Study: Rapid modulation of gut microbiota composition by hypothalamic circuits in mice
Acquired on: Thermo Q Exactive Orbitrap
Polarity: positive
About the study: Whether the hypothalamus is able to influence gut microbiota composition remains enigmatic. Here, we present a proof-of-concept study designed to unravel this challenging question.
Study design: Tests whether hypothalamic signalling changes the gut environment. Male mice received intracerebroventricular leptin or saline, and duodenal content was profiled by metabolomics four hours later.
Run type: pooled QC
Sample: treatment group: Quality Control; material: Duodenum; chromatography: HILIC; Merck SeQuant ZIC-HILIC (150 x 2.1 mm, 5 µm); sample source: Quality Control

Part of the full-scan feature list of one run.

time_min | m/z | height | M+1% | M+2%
15.47 | 199.1429 | 7.6e4 | - | -
15.47 | 211.1530 | 5.3e4 | - | -
15.47 | 230.2113 | 2.6e4 | - | -
15.53 | 260.1966 | 1.1e6 | 12 | -
15.53 | 122.0844 | 1.0e6 | - | -
15.53 | 317.2180 | 2.3e5 | - | -
15.53 | 203.1390 | 2.0e5 | - | -
15.53 | 83.0805 | 1.3e5 | - | -
15.53 | 361.2441 | 1.3e5 | - | -
15.53 | 114.0985 | 9.1e4 | - | -
15.53 | 505.2802 | 4.0e4 | - | -
15.58 | 282.1782 | 5.4e4 | - | -
15.58 | 92.1102 | 3.0e4 | - | -
15.63 | 190.0974 | 1.2e5 | - | -
15.63 | 478.7433 | 5.5e4 | - | -
15.63 | 442.2764 | 4.6e4 | - | -
15.63 | 110.0082 | 4.5e4 | - | -
15.63 | 165.9254 | 2.7e4 | - | -
15.63 | 121.9744 | 2.5e4 | - | -
15.69 | 90.9766 | 1.2e5 | - | -
15.69 | 114.0994 | 7.6e4 | - | -
15.69 | 175.9542 | 3.9e4 | - | -
15.69 | 170.0410 | 3.6e4 | - | -
15.69 | 241.0016 | 3.6e4 | - | -
15.74 | 383.2032 | 9.7e4 | - | -
15.74 | 384.7716 | 8.6e4 | 46 | -
15.74 | 174.1237 | 3.0e4 | - | -
15.74 | 308.0906 | 2.9e4 | - | -
15.74 | 132.1130 | 2.6e4 | - | -
15.74 | 181.0283 | 2.6e4 | - | -
15.80 | 151.0352 | 1.0e6 | 5 | -
15.80 | 255.1448 | 4.3e5 | - | -
15.80 | 80.9479 | 6.0e4 | - | -
15.80 | 374.2393 | 5.9e4 | - | -
15.80 | 277.1268 | 5.2e4 | - | -
15.80 | 94.0450 | 5.0e4 | - | -
15.80 | 177.9960 | 3.0e4 | - | -
15.80 | 81.0488 | 2.5e4 | - | -
15.85 | 114.0625 | 2.6e5 | - | -
15.85 | 152.0359 | 1.4e5 | - | -
